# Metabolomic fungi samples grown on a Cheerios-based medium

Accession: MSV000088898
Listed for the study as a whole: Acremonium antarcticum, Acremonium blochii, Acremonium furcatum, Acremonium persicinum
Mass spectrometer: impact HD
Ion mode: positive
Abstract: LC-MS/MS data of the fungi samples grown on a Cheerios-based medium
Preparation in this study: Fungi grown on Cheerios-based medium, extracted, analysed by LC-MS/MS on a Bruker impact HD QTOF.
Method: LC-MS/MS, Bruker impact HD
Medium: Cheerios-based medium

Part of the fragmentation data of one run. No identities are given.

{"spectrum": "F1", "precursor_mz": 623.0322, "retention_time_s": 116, "masses": [125.9924, 269.9361, 287.9518, 289.9442, 311.9490, 331.9548, 352.9448, 373.9684, 393.9712, 413.9781, 415.9738, 455.9900, 457.9869, 475.9944, 477.9892, 478.9933, 540.0054, 541.0084, 558.0166, 559.0215, 623.0319], "heights": [42, 44, 35, 76, 42, 79, 39, 68, 106, 135, 59, 135, 67, 210, 343, 60, 872, 93, 238, 46, 999]}

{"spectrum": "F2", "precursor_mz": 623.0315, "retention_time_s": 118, "masses": [267.9403, 287.9466, 289.9460, 290.9198, 331.9539, 351.9673, 352.9457, 353.9524, 393.9751, 413.9737, 415.9698, 416.9595, 455.9882, 457.9814, 475.9918, 477.9912, 478.9934, 540.0065, 541.0126, 558.0152, 623.0338], "heights": [40, 48, 86, 52, 120, 77, 41, 49, 164, 105, 79, 38, 203, 46, 158, 350, 75, 999, 91, 314, 955]}

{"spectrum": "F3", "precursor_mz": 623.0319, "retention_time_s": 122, "masses": [125.9920, 287.9491, 289.9427, 290.9303, 331.9503, 333.9548, 351.9556, 391.9755, 393.9711, 413.9777, 415.9706, 455.9856, 457.9836, 475.9965, 477.9916, 478.9960, 496.0015, 540.0056, 541.0139, 558.0152, 559.0223, 623.0316], "heights": [47, 36, 45, 43, 84, 42, 54, 51, 169, 99, 101, 172, 55, 178, 224, 45, 55, 772, 83, 259, 42, 999]}

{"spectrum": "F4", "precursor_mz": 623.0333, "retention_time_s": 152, "masses": [287.9460, 289.9449, 290.9267, 291.9414, 311.9465, 331.9553, 333.9528, 351.9576, 393.9684, 395.9699, 413.9756, 415.9672, 416.9537, 455.9867, 457.9877, 475.9885, 477.9896, 478.9818, 540.0060, 541.0072, 558.0172, 623.0327], "heights": [46, 67, 77, 74, 55, 68, 48, 87, 208, 54, 103, 94, 46, 271, 44, 208, 298, 72, 999, 130, 403, 944]}

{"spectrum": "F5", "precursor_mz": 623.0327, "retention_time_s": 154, "masses": [289.9447, 309.9506, 331.9562, 349.9603, 371.9588, 393.9710, 395.9648, 411.9871, 413.9720, 415.9736, 455.9859, 456.9810, 457.9897, 475.9930, 477.9892, 540.0035, 541.0076, 558.0154, 602.0230, 623.0314], "heights": [39, 33, 58, 55, 34, 157, 39, 34, 99, 100, 73, 37, 48, 154, 244, 774, 88, 243, 39, 999]}

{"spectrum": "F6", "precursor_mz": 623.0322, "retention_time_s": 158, "masses": [247.9348, 289.9439, 309.1331, 331.9552, 333.9511, 351.9582, 353.9530, 393.9730, 413.9814, 415.9662, 455.9866, 457.9835, 475.9980, 477.9908, 478.9883, 540.0056, 541.0094, 558.0115, 559.0193, 623.0303], "heights": [36, 41, 35, 48, 32, 39, 44, 127, 101, 71, 105, 43, 190, 201, 43, 790, 95, 212, 66, 999]}

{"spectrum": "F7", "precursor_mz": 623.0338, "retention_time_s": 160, "masses": [290.9298, 291.9379, 309.9518, 331.9580, 333.9516, 351.9634, 393.9744, 413.9767, 415.9727, 455.9878, 457.9739, 475.9970, 477.9908, 540.0054, 541.0131, 558.0169, 623.0325], "heights": [54, 52, 59, 60, 42, 42, 242, 103, 138, 238, 43, 171, 316, 884, 73, 233, 999]}

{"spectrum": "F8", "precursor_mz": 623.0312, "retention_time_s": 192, "masses": [123.0430, 209.0777, 274.9326, 309.1318, 309.9499, 331.9538, 333.9506, 337.1017, 351.9659, 393.9734, 395.9638, 413.9788, 415.9712, 455.9882, 457.9775, 475.9935, 477.9884, 540.0040, 541.0102, 558.0159, 559.0104, 623.0327], "heights": [74, 91, 64, 56, 52, 109, 82, 97, 87, 229, 47, 68, 110, 175, 72, 181, 277, 987, 176, 336, 88, 999]}

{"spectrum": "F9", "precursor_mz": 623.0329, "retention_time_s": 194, "masses": [274.9323, 289.9443, 291.9369, 331.9538, 349.9672, 351.1725, 351.9577, 393.9662, 413.9777, 415.9725, 455.9888, 475.9946, 477.9886, 540.0065, 541.0082, 558.0208, 623.0334], "heights": [32, 46, 33, 67, 36, 42, 59, 126, 90, 99, 108, 141, 268, 637, 44, 151, 999]}

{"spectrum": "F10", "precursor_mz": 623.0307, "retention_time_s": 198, "masses": [137.0571, 209.0805, 267.1191, 287.9464, 289.9458, 291.9360, 309.9460, 323.1488, 331.9472, 352.9466, 393.9718, 413.9810, 415.9665, 455.9906, 457.9877, 476.0006, 477.9868, 540.0065, 541.0139, 558.0161, 560.0188, 623.0326], "heights": [39, 66, 33, 53, 46, 33, 46, 43, 43, 35, 146, 98, 100, 102, 34, 151, 259, 659, 67, 240, 33, 999]}

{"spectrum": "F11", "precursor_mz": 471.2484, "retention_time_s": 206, "masses": [97.0655, 106.0300, 123.0553, 124.0562, 139.0744, 143.0855, 145.1000, 163.0753, 179.0703, 191.0699, 209.0796, 209.1189, 223.0985, 225.1123, 267.1189, 313.1807, 335.1978, 383.2723, 384.2704, 409.2516, 427.2660, 471.2474], "heights": [57, 42, 999, 47, 38, 33, 41, 41, 46, 31, 81, 32, 40, 37, 58, 33, 38, 115, 33, 46, 120, 792]}

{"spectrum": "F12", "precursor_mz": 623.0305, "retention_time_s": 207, "masses": [193.0824, 209.0753, 223.0951, 269.9355, 293.1398, 321.1693, 323.1446, 331.9510, 334.9502, 351.9594, 393.9715, 395.9728, 413.9775, 415.9765, 455.9845, 457.9854, 475.9948, 477.9886, 540.0060, 541.0106, 558.0147, 623.0302], "heights": [53, 47, 40, 48, 49, 40, 78, 39, 42, 118, 237, 60, 73, 93, 142, 54, 155, 256, 726, 63, 241, 999]}

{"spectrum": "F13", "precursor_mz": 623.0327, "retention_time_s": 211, "masses": [123.0446, 123.9956, 209.0772, 237.1101, 309.1323, 309.1663, 331.9534, 337.1054, 351.9622, 353.9558, 393.9701, 413.9809, 414.9640, 415.9711, 455.9883, 456.9997, 475.9950, 477.9911, 540.0060, 541.0081, 558.0159, 623.0328], "heights": [68, 57, 51, 52, 53, 70, 107, 58, 72, 66, 141, 119, 51, 81, 115, 59, 145, 323, 999, 117, 197, 930]}

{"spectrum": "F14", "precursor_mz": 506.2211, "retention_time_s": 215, "masses": [91.0540, 105.0698, 111.0444, 131.0507, 137.0549, 145.0710, 158.0272, 171.0323, 209.0782, 217.0866, 239.0863, 281.1423, 291.1173, 293.1380, 295.1495, 307.1508, 337.1137, 370.1732, 418.2404, 462.2331, 506.2213], "heights": [45, 43, 57, 45, 42, 41, 999, 87, 107, 45, 40, 39, 42, 60, 64, 41, 46, 70, 87, 262, 893]}

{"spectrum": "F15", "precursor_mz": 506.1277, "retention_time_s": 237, "masses": [83.0833, 99.0440, 115.0738, 119.0879, 123.0413, 123.0832, 209.0855, 237.0922, 237.1135, 305.1383, 400.0968, 410.0829, 427.0884, 432.1255, 433.1332, 442.1133, 445.0977, 460.0723, 460.1221, 461.1246, 462.1219, 506.1252], "heights": [34, 70, 37, 47, 42, 64, 36, 33, 39, 34, 48, 38, 58, 47, 39, 38, 101, 30, 999, 273, 90, 55]}

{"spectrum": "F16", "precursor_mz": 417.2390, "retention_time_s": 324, "masses": [97.0651, 106.0658, 107.0713, 109.0654, 123.0424, 123.0795, 123.1147, 127.0771, 132.0458, 137.0563, 137.0987, 150.0546, 151.0582, 173.1301, 175.1097, 206.1157, 209.0755, 249.1159, 255.1172, 269.0988, 279.1204, 359.2585], "heights": [67, 233, 34, 39, 29, 114, 38, 33, 105, 42, 35, 999, 128, 40, 29, 96, 41, 31, 33, 38, 40, 29]}

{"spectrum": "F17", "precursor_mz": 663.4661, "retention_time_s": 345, "masses": [123.0433, 123.0812, 169.0871, 179.0689, 181.0830, 191.0690, 195.1008, 197.0772, 237.1485, 239.0884, 283.1172, 293.1698, 329.1608, 335.1811, 341.1599, 343.1747, 345.1529, 351.1932, 357.1465, 409.1843, 661.3476, 663.4656], "heights": [88, 69, 62, 95, 83, 94, 99, 62, 69, 63, 69, 70, 132, 71, 107, 72, 78, 63, 61, 66, 78, 999]}

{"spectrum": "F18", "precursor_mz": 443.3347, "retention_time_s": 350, "masses": [95.0882, 123.0413, 123.0797, 137.0609, 165.0514, 179.0676, 180.0742, 181.0856, 183.0629, 195.1022, 197.0839, 209.0795, 236.1315, 237.1101, 237.1459, 251.1266, 255.1254, 267.1156, 283.1179, 295.1534, 441.2399, 443.3348], "heights": [11, 46, 28, 15, 22, 17, 12, 24, 27, 14, 18, 11, 14, 22, 27, 27, 21, 13, 11, 14, 14, 999]}

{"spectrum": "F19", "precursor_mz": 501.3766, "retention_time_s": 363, "masses": [97.0662, 109.1005, 121.0625, 123.0416, 137.0578, 137.0956, 153.0519, 179.0676, 181.0862, 195.1012, 197.0800, 223.0938, 235.1265, 237.1094, 255.1239, 279.1564, 283.1232, 293.1376, 295.1539, 309.1685, 369.1878, 501.3755], "heights": [45, 37, 35, 134, 83, 34, 36, 53, 70, 100, 57, 55, 34, 45, 70, 34, 38, 36, 40, 36, 47, 999]}

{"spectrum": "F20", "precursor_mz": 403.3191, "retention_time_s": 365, "masses": [95.0831, 97.0653, 111.0792, 113.0588, 115.0780, 121.0634, 121.1000, 122.1013, 123.0414, 123.0791, 137.0575, 139.0750, 181.0861, 191.0729, 197.0787, 255.1193, 317.2086, 347.2586, 401.1923, 401.3063, 403.3186], "heights": [48, 135, 84, 49, 37, 41, 44, 46, 109, 65, 81, 73, 65, 40, 51, 88, 70, 72, 56, 66, 999]}

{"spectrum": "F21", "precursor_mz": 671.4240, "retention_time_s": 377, "masses": [123.0411, 123.0811, 137.0583, 163.0730, 181.0837, 195.0982, 197.0791, 209.0790, 223.0969, 237.1060, 253.1045, 255.1213, 295.1543, 327.1454, 329.1560, 353.1924, 360.2146, 361.2198, 369.1906, 407.2416, 408.2460, 671.4254], "heights": [283, 91, 223, 113, 216, 239, 142, 150, 103, 101, 93, 146, 100, 117, 175, 93, 702, 200, 106, 770, 162, 999]}

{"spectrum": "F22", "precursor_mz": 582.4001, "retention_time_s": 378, "masses": [169.0494, 202.1228, 203.1083, 204.1385, 220.1344, 230.1178, 231.1209, 232.1331, 233.1361, 248.1290, 258.1117, 260.1277, 276.1235, 277.1262, 278.1363, 294.1339, 302.1045, 304.1186, 305.1223, 322.1295, 323.1343, 378.1926], "heights": [242, 146, 99, 277, 85, 796, 82, 999, 155, 184, 181, 97, 815, 115, 85, 245, 76, 308, 75, 514, 111, 81]}

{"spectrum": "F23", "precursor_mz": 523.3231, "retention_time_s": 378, "masses": [123.0418, 123.1176, 153.0932, 177.0905, 181.0820, 195.1035, 205.0870, 209.0802, 221.0802, 221.1139, 223.0942, 225.0778, 237.1084, 265.1078, 279.1268, 283.1122, 295.1516, 323.1516, 465.2451, 467.2643, 521.3080, 523.3231], "heights": [109, 60, 40, 60, 69, 47, 44, 140, 47, 44, 87, 52, 76, 74, 57, 50, 67, 72, 81, 56, 999, 762]}

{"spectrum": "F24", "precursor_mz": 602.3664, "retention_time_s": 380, "masses": [123.0424, 137.0583, 181.0857, 195.1004, 197.0784, 207.0990, 209.0807, 251.1277, 255.1196, 267.1211, 295.1165, 295.1501, 311.1530, 329.1619, 341.1592, 353.1796, 472.2322, 502.3156, 546.3046, 547.3089, 548.3193, 602.3675], "heights": [51, 30, 42, 24, 23, 14, 31, 20, 25, 17, 17, 23, 15, 25, 20, 15, 17, 15, 109, 45, 43, 999]}

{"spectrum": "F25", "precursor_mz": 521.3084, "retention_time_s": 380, "masses": [123.0420, 123.1189, 124.0824, 153.0498, 179.0712, 179.1068, 181.0854, 193.0821, 209.0774, 221.1155, 223.0931, 235.1295, 247.0950, 249.1161, 251.1248, 267.1196, 277.1393, 465.2480, 518.3870, 519.2997, 519.3951, 521.3125], "heights": [234, 86, 76, 83, 82, 75, 170, 92, 100, 120, 111, 125, 85, 87, 94, 128, 110, 132, 253, 83, 122, 999]}

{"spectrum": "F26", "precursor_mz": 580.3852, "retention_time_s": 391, "masses": [123.0422, 137.0571, 181.0843, 184.0971, 202.1247, 209.0782, 246.1136, 295.1161, 302.1761, 330.1705, 348.1815, 362.2355, 363.2336, 376.2487, 404.2436, 405.2430, 422.2543, 478.3170, 479.3181, 506.3091, 524.3250, 580.3849], "heights": [68, 50, 69, 78, 84, 97, 73, 49, 298, 186, 158, 168, 65, 87, 243, 86, 54, 228, 97, 60, 136, 999]}

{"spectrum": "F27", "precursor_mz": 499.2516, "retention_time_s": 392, "masses": [123.0418, 137.0590, 177.0911, 179.1029, 181.0831, 183.0634, 193.0827, 195.0987, 197.0781, 209.0785, 221.1151, 237.1099, 238.1127, 251.1266, 255.1209, 263.1299, 267.1186, 283.1139, 309.1654, 311.1513, 497.2705, 499.2590], "heights": [999, 506, 260, 248, 644, 252, 218, 467, 263, 386, 232, 613, 229, 335, 326, 218, 200, 220, 236, 199, 213, 321]}

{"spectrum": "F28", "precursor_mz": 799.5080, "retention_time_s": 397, "masses": [123.0423, 137.0574, 164.0806, 181.0854, 184.0724, 197.0779, 209.0787, 211.0935, 223.0941, 237.1127, 255.1204, 279.1580, 295.1541, 407.2395, 408.2447, 411.1943, 441.2088, 488.3008, 489.3014, 663.4091, 664.4121, 799.5077], "heights": [82, 55, 28, 49, 28, 44, 64, 35, 35, 56, 46, 40, 28, 417, 136, 28, 35, 349, 106, 120, 37, 999]}

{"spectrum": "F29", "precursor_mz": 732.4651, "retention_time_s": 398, "masses": [602.3304, 620.3386, 674.3849, 676.4022, 677.4080, 678.4099, 730.4489, 732.4652], "heights": [6, 6, 9, 54, 19, 5, 118, 999]}

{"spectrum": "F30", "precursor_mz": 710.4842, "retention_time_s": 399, "masses": [123.0424, 209.0784, 256.1344, 284.1289, 286.1434, 302.1384, 303.1425, 304.1557, 312.1224, 314.1382, 330.1342, 331.1360, 332.1492, 348.1436, 358.1290, 358.2039, 376.1400, 377.1439, 386.1965, 387.1986, 394.1515, 404.2098], "heights": [155, 153, 158, 768, 443, 817, 201, 234, 236, 223, 999, 176, 210, 639, 312, 213, 920, 186, 509, 181, 354, 261]}

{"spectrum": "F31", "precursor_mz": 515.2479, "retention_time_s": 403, "masses": [123.0414, 125.0202, 137.0580, 165.0531, 181.0834, 183.0619, 193.0854, 197.0777, 209.0776, 223.0910, 235.1319, 237.1082, 251.1257, 253.1045, 253.1389, 255.1233, 267.1188, 269.1376, 271.1175, 311.1494, 325.1620, 513.2647], "heights": [999, 301, 377, 343, 597, 364, 233, 282, 390, 324, 229, 387, 217, 288, 228, 434, 296, 249, 215, 206, 252, 272]}

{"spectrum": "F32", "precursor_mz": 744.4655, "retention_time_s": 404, "masses": [121.0628, 123.0422, 137.0576, 165.0544, 181.0835, 195.0969, 197.0788, 209.0780, 211.0966, 237.1110, 253.1067, 255.1210, 311.1467, 329.1591, 381.1848, 383.1688, 385.1830, 688.4029, 689.4084, 690.4194, 691.4189, 744.4654], "heights": [11, 31, 28, 11, 18, 11, 12, 16, 15, 18, 19, 16, 12, 15, 11, 12, 19, 59, 28, 40, 20, 999]}

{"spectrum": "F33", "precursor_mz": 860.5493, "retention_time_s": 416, "masses": [123.0410, 255.1218, 804.4861, 805.4907, 858.5353, 860.5495], "heights": [7, 6, 26, 9, 73, 999]}

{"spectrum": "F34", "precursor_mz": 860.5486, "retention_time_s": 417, "masses": [123.0423, 804.4888, 805.4866, 858.5334, 860.5486], "heights": [6, 32, 13, 122, 999]}

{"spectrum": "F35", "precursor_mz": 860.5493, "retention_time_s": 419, "masses": [123.0407, 137.0569, 181.0849, 197.0801, 209.0791, 235.1281, 237.1099, 251.1282, 253.1041, 255.1207, 267.1205, 397.1859, 415.2005, 425.2196, 443.2235, 802.4706, 804.4805, 858.5334, 860.5475], "heights": [20, 22, 17, 18, 24, 14, 14, 16, 14, 15, 16, 14, 14, 14, 20, 28, 37, 663, 999]}

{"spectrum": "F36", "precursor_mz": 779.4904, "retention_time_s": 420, "masses": [123.0427, 137.0568, 181.0830, 193.0851, 197.0804, 207.0958, 209.0786, 255.1197, 265.1417, 283.1182, 295.1521, 323.1438, 385.1844, 397.1882, 403.1895, 437.2161, 721.4160, 722.4252, 723.4277, 724.4373, 777.4758, 779.4919], "heights": [19, 16, 14, 12, 18, 10, 10, 14, 10, 13, 13, 9, 14, 13, 11, 10, 19, 10, 41, 10, 393, 999]}

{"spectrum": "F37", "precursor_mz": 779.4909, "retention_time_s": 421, "masses": [123.0427, 195.0999, 721.4141, 722.4154, 723.4261, 777.4762, 779.4897], "heights": [31, 24, 46, 24, 50, 999, 822]}

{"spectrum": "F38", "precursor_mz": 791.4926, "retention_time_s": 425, "masses": [123.0408, 137.0569, 181.0842, 197.0801, 209.0802, 221.1142, 223.0925, 237.1086, 253.1065, 255.1217, 269.1343, 279.1593, 283.1138, 329.1564, 399.2014, 415.1934, 443.2249, 661.3612, 735.4258, 736.4399, 789.3878, 791.4926], "heights": [13, 10, 9, 8, 7, 6, 7, 7, 6, 6, 7, 6, 8, 7, 6, 7, 6, 6, 43, 22, 5, 999]}

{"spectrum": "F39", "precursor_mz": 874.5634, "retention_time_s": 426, "masses": [123.0421, 137.0581, 181.0856, 193.0841, 195.1003, 197.0785, 209.0787, 211.0950, 237.1084, 253.1400, 255.1212, 265.1034, 267.1207, 311.1453, 353.1588, 439.2299, 441.2090, 443.2229, 455.2222, 459.2219, 872.5491, 874.5646], "heights": [125, 100, 77, 59, 86, 70, 62, 69, 49, 52, 107, 52, 64, 75, 60, 54, 114, 67, 65, 60, 974, 999]}

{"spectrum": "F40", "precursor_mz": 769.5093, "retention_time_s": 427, "masses": [123.0434, 137.0574, 181.0498, 241.0862, 269.0807, 287.0909, 289.1084, 305.1016, 315.0870, 333.0966, 334.0995, 343.1551, 351.1078, 361.0912, 371.1486, 379.1042, 389.1600, 435.1674, 445.2234, 446.2255, 519.2952, 767.4750], "heights": [195, 229, 185, 198, 275, 310, 265, 240, 755, 999, 212, 216, 599, 325, 301, 593, 874, 220, 818, 211, 191, 176]}

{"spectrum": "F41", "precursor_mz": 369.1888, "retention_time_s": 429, "masses": [88.0770, 121.0619, 123.0418, 179.0704, 181.0845, 183.0633, 195.1011, 199.9645, 209.0804, 223.0940, 235.1309, 237.1105, 238.1112, 255.1245, 284.2953, 285.2996, 286.3013, 366.3740, 367.1745, 367.2109, 367.3769, 369.1938], "heights": [47, 59, 161, 47, 92, 77, 44, 33, 117, 43, 43, 122, 41, 46, 999, 629, 65, 148, 48, 42, 152, 43]}

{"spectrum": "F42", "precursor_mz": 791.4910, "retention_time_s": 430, "masses": [123.0416, 195.1005, 197.0777, 209.0784, 211.0930, 255.1215, 385.1823, 661.3538, 735.4284, 736.4300, 737.4410, 791.4904], "heights": [7, 7, 7, 9, 5, 7, 6, 10, 51, 25, 6, 999]}

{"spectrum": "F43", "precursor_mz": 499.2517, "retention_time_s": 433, "masses": [123.0410, 137.0568, 179.0694, 181.0830, 183.0630, 193.0806, 195.0982, 197.0797, 209.0786, 223.0953, 235.1307, 237.1092, 251.1297, 253.1024, 255.1208, 267.1203, 295.1531, 311.1440, 367.1745, 369.1850, 497.2738, 499.2547], "heights": [999, 528, 273, 805, 206, 223, 351, 361, 427, 357, 343, 705, 352, 216, 448, 223, 372, 300, 299, 212, 267, 328]}

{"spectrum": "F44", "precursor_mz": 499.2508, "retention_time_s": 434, "masses": [121.0638, 123.0414, 137.0572, 177.0878, 181.0834, 183.0636, 193.0841, 195.1003, 197.0784, 209.0770, 223.0967, 235.1312, 237.1102, 251.1232, 253.1099, 253.1441, 255.1202, 267.1191, 295.1544, 309.1679, 369.1893, 499.2514], "heights": [217, 999, 542, 253, 564, 228, 483, 471, 285, 333, 355, 437, 477, 404, 222, 230, 545, 294, 445, 282, 222, 259]}

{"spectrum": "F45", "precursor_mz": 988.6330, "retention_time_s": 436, "masses": [123.0421, 179.1056, 181.0840, 195.0970, 197.0790, 209.0776, 211.0947, 253.1036, 255.1165, 271.1109, 313.1643, 335.1907, 381.1853, 485.2348, 932.5737, 933.5773, 986.6164, 988.6318], "heights": [20, 6, 5, 7, 9, 5, 6, 7, 5, 5, 6, 6, 7, 6, 8, 6, 114, 999]}

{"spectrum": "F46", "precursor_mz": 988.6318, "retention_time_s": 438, "masses": [123.0424, 137.0556, 181.0850, 193.0849, 195.1021, 197.0789, 237.1101, 253.1004, 253.1391, 267.1191, 271.1260, 311.1482, 325.1668, 341.1539, 353.1938, 499.2458, 551.2764, 571.2570, 876.5307, 932.5640, 986.6168, 988.6313], "heights": [22, 17, 33, 16, 21, 22, 19, 15, 18, 15, 15, 23, 17, 20, 15, 17, 15, 17, 15, 20, 508, 999]}

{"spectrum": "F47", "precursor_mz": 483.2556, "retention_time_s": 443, "masses": [123.0407, 137.0578, 163.0737, 164.0812, 177.0902, 179.0676, 181.0845, 193.0836, 195.0989, 197.0785, 209.0822, 221.1122, 223.0938, 237.1081, 239.0880, 255.1201, 267.1199, 277.1436, 295.1518, 351.1775, 481.2732, 483.2578], "heights": [987, 351, 365, 325, 340, 395, 999, 612, 625, 306, 584, 326, 464, 727, 320, 410, 553, 320, 415, 480, 444, 476]}

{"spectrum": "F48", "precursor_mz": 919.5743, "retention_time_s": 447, "masses": [123.0408, 137.0575, 179.0706, 181.0843, 195.0982, 197.0783, 209.0784, 211.0925, 235.1288, 237.1080, 255.1195, 269.1352, 295.1198, 295.1568, 329.1604, 473.2347, 863.5150, 864.5146, 919.5754], "heights": [7, 11, 6, 8, 11, 7, 6, 5, 6, 5, 7, 7, 6, 6, 7, 5, 26, 17, 999]}

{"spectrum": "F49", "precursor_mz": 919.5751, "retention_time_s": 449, "masses": [123.0410, 137.0573, 181.0846, 195.1006, 197.0783, 209.0770, 237.1110, 253.1076, 255.1164, 266.1498, 267.1180, 279.1606, 283.1149, 863.5092, 864.5150, 919.5747], "heights": [6, 7, 10, 7, 6, 7, 10, 5, 6, 9, 6, 7, 5, 25, 12, 999]}

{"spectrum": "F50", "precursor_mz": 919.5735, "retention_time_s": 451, "masses": [121.0643, 123.0412, 137.0583, 197.0799, 205.0830, 207.0995, 209.0773, 237.1117, 253.1071, 255.1214, 266.1501, 267.1207, 277.1436, 279.1558, 293.1359, 309.1703, 329.1572, 369.1876, 499.2468, 863.5114, 864.5134, 919.5759], "heights": [8, 18, 19, 14, 8, 9, 8, 10, 9, 22, 18, 8, 8, 11, 12, 9, 14, 12, 11, 24, 18, 999]}

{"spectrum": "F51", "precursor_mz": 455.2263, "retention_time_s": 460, "masses": [121.0613, 123.0412, 137.0573, 163.0744, 179.0696, 179.1023, 181.0842, 183.0636, 193.0823, 195.0998, 197.0781, 209.0785, 237.1100, 251.1298, 253.1062, 255.1198, 267.1206, 295.1556, 309.1684, 323.1482, 325.1668, 455.2304], "heights": [412, 999, 427, 317, 405, 292, 560, 323, 450, 486, 498, 793, 591, 317, 523, 354, 554, 452, 340, 502, 594, 864]}

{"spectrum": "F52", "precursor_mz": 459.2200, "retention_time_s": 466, "masses": [123.0414, 124.0494, 137.0577, 138.0634, 179.0672, 181.0851, 183.0606, 193.0842, 195.1013, 197.0777, 209.0782, 211.0939, 235.1306, 237.1069, 239.0896, 253.1015, 255.1218, 267.1202, 269.1359, 325.1658, 329.1586, 457.3500], "heights": [354, 73, 158, 89, 143, 260, 172, 92, 102, 208, 80, 128, 86, 109, 96, 73, 258, 63, 167, 74, 138, 999]}

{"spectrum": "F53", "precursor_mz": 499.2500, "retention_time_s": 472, "masses": [123.0414, 137.0582, 164.0807, 179.0666, 181.0837, 183.0630, 193.0843, 195.1001, 197.0791, 209.0789, 211.0921, 223.0923, 237.1089, 251.1281, 253.1071, 255.1198, 267.1194, 295.1535, 311.1471, 369.1836, 497.2364, 497.2687], "heights": [999, 340, 209, 244, 744, 249, 313, 297, 292, 297, 198, 243, 455, 330, 278, 452, 300, 402, 230, 257, 201, 230]}

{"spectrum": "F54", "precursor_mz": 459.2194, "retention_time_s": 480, "masses": [95.0468, 123.0413, 137.0563, 138.0639, 139.0704, 165.0529, 177.0893, 179.0677, 181.0869, 183.0633, 193.0821, 195.0977, 197.0765, 237.1117, 251.1240, 255.1196, 269.1346, 325.1664, 329.1560, 457.2509, 457.3502, 459.2213], "heights": [94, 391, 247, 114, 87, 128, 90, 80, 247, 171, 84, 126, 183, 128, 100, 385, 238, 80, 103, 182, 999, 104]}

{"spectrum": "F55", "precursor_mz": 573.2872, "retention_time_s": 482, "masses": [123.0423, 137.0554, 181.0836, 193.0819, 195.0968, 197.0805, 209.0781, 223.0950, 237.1099, 239.1239, 251.1271, 253.1062, 253.1403, 255.1188, 295.1525, 311.1456, 313.1643, 323.1459, 329.1583, 369.1904, 571.5043, 573.2906], "heights": [999, 386, 718, 173, 207, 514, 355, 201, 360, 223, 267, 208, 194, 311, 279, 237, 261, 169, 524, 190, 836, 200]}

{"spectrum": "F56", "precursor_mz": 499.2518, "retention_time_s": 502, "masses": [123.0417, 137.0566, 165.0547, 179.0675, 179.1027, 181.0837, 183.0635, 193.0858, 195.1011, 197.0777, 209.0800, 235.1332, 237.1111, 238.1183, 253.1071, 255.1210, 267.1219, 295.1537, 309.1334, 309.1670, 369.1862, 499.2508], "heights": [999, 282, 208, 253, 202, 813, 257, 258, 457, 328, 287, 280, 546, 212, 373, 399, 263, 297, 202, 195, 219, 274]}

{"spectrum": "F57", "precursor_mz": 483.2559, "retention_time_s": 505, "masses": [121.0633, 122.0968, 123.0417, 137.0562, 181.0822, 193.0858, 195.1001, 197.0773, 209.0776, 221.1153, 223.0936, 235.1298, 237.1101, 253.1062, 255.1190, 267.1192, 293.1387, 295.1519, 325.1621, 353.1928, 481.2375, 481.2836], "heights": [501, 486, 999, 589, 870, 430, 632, 366, 620, 346, 597, 336, 883, 457, 314, 419, 323, 406, 344, 409, 374, 382]}

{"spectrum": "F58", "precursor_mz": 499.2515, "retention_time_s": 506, "masses": [121.0655, 123.0418, 137.0582, 179.0709, 181.0839, 183.0631, 193.0834, 195.0994, 197.0806, 209.0816, 223.0943, 237.1105, 251.1237, 253.1058, 255.1186, 267.1224, 281.1377, 295.1511, 309.1656, 325.1667, 497.2753, 499.2540], "heights": [197, 999, 486, 180, 540, 203, 269, 519, 314, 296, 360, 493, 193, 283, 364, 287, 192, 387, 319, 246, 209, 237]}

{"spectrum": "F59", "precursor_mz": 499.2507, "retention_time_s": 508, "masses": [121.0627, 123.0419, 137.0565, 179.0687, 181.0831, 183.0650, 193.0858, 195.0993, 209.0786, 223.0954, 235.1326, 237.1114, 239.1226, 251.1263, 253.1022, 255.1207, 267.1186, 293.1390, 295.1537, 309.1655, 325.1640, 499.2527], "heights": [480, 824, 353, 541, 999, 278, 403, 461, 556, 257, 342, 510, 259, 274, 293, 407, 268, 261, 484, 322, 295, 260]}

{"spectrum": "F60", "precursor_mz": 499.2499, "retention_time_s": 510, "masses": [121.0625, 123.0418, 137.0573, 179.0676, 179.1047, 181.0835, 183.0596, 193.0839, 195.0999, 197.0774, 209.0781, 223.0950, 235.1314, 237.1097, 251.1241, 253.1384, 255.1202, 293.1401, 295.1566, 309.1688, 497.2688, 499.2569], "heights": [401, 999, 399, 300, 210, 798, 231, 410, 482, 545, 303, 315, 226, 688, 359, 216, 580, 302, 295, 208, 270, 282]}
